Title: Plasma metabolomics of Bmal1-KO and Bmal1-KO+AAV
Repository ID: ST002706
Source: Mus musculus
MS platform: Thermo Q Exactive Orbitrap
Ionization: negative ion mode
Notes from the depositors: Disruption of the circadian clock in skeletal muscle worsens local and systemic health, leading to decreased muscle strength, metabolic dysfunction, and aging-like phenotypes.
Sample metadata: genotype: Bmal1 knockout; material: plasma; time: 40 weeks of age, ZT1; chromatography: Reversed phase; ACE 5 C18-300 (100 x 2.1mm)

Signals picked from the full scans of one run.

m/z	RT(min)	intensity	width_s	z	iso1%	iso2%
203.067	1.95	1.1e5	3	-	-	-
296.063	1.96	2.9e5	3	-	-	-
278.033	1.96	2.3e5	4	-	-	-
508.055	1.97	9.9e4	2	-	-	-
166.013	1.97	4.3e5	4	-	-	-
166.799	1.97	1.4e5	2	-	-	-
257.016	1.98	5.0e5	4	1	8	-
183.015	1.98	2.6e5	4	-	-	-
281.001	1.98	9.9e4	4	-	-	-
124.015	1.98	3.5e5	4	-	-	-
525.058	1.98	2.3e5	3	1	26	-
419.001	1.98	1.4e5	3	-	-	-
459.111	1.98	1.2e5	4	-	-	-
229.021	1.98	1.1e5	3	-	-	-
312.951	1.98	1.1e5	4	-	-	-
547.040	1.98	3.4e5	3	1	21	-
373.004	1.98	3.4e5	3	1	17	-
264.987	1.98	2.9e5	4	-	-	-
278.998	1.98	2.0e5	4	-	-	-
167.244	1.98	1.9e5	2	-	-	-
166.794	1.98	1.4e5	2	-	-	-
236.012	1.98	1.1e5	5	-	-	-
541.024	1.99	9.4e4	3	-	-	-
399.089	1.99	1.8e5	3	-	-	-
173.081	2.00	2.6e5	4	-	-	-
306.045	2.00	6.6e5	3	1	10	-
369.079	2.00	4.9e5	5	-	-	-
296.978	2.00	2.3e5	5	-	-	-
90.027	2.01	2.3e5	3	-	-	-
224.979	2.01	2.3e5	6	-	-	-
279.034	2.01	1.8e5	6	-	-	-
391.061	2.01	2.8e5	6	-	-	-
158.046	2.01	1.8e5	4	1	5	-
255.060	2.02	1.3e5	3	1	10	-
381.029	2.02	2.8e5	3	1	14	3
359.048	2.02	1.0e5	2	1	20	-
202.071	2.03	1.2e5	4	-	-	-
173.009	2.03	1.5e5	4	-	-	-
157.061	2.03	9.6e4	5	-	-	-
269.039	2.04	5.3e5	4	1	10	-
111.008	2.04	4.3e5	4	1	5	-
129.067	2.04	4.2e5	14	1	5	-
206.012	2.04	1.2e5	5	-	-	-
213.001	2.05	1.8e5	4	1	9	-
250.002	2.05	1.4e5	8	1	10	-
228.135	2.05	2.3e5	3	1	11	-
190.018	2.05	1.4e5	4	-	-	-
142.999	2.05	1.2e5	3	-	-	-
313.065	2.06	2.1e5	28	-	-	-
311.135	2.06	1.9e5	4	1	20	-
259.007	2.06	1.6e5	4	1	15	21
280.988	2.06	9.8e4	4	-	-	-
162.839	2.07	2.2e5	4	-	-	-
90.027	2.07	2.5e5	4	-	-	-
160.842	2.07	2.2e5	4	-	-	-
145.062	2.07	1.8e5	3	1	6	-
78.985	2.08	2.4e5	3	-	-	-
218.994	2.08	4.3e5	3	1	6	4
251.028	2.08	3.5e5	5	1	9	-
208.965	2.08	9.5e4	4	-	-	-
263.020	2.09	1.1e5	4	-	-	-
198.038	2.10	2.0e5	5	-	-	-
158.978	2.10	2.4e5	14	-	-	-
90.027	2.10	2.3e5	8	-	-	-
137.035	2.11	8.3e5	3	1	7	1
330.130	2.11	9.4e4	6	-	-	-
174.956	2.12	7.5e5	14	-	-	-
178.977	2.12	2.7e5	14	-	-	-
318.130	2.12	1.4e5	5	1	14	-
132.012	2.12	2.1e5	7	-	-	-
157.011	2.13	4.6e5	13	1	5	-
215.032	2.13	3.0e5	1	-	-	-
102.956	2.13	2.7e5	6	-	-	-
190.928	2.13	2.4e5	13	1	4	-
146.938	2.13	2.2e5	15	-	-	-
128.959	2.13	1.7e5	1	-	-	-
180.973	2.13	1.5e5	13	-	-	-
269.088	2.13	1.4e5	1	-	-	-
146.983	2.13	1.2e5	11	-	-	-
201.038	2.13	1.1e5	4	-	-	-
104.953	2.13	1.0e5	4	-	-	-
217.029	2.13	9.6e4	1	-	-	-
197.984	2.14	2.2e5	6	1	6	-
255.059	2.14	1.4e5	4	1	10	-
169.048	2.15	1.4e5	3	1	6	-
125.022	2.15	3.2e5	4	1	5	-
101.024	2.16	4.9e5	5	1	5	-
190.018	2.16	1.2e5	4	-	-	-
158.046	2.17	3.7e5	4	1	6	-
232.046	2.18	1.8e5	7	-	-	-
182.991	2.20	5.3e5	4	1	7	-
71.013	2.20	1.7e5	4	1	5	-
214.035	2.20	1.3e5	6	-	-	-
198.936	2.20	1.0e5	13	-	-	-
208.072	2.20	9.7e4	4	1	10	-
160.842	2.21	7.1e5	4	-	-	-
162.839	2.21	6.4e5	4	1	3	32
129.019	2.21	2.7e5	4	1	6	-
215.067	2.23	5.2e5	3	1	8	-
319.015	2.24	1.1e5	6	-	-	-
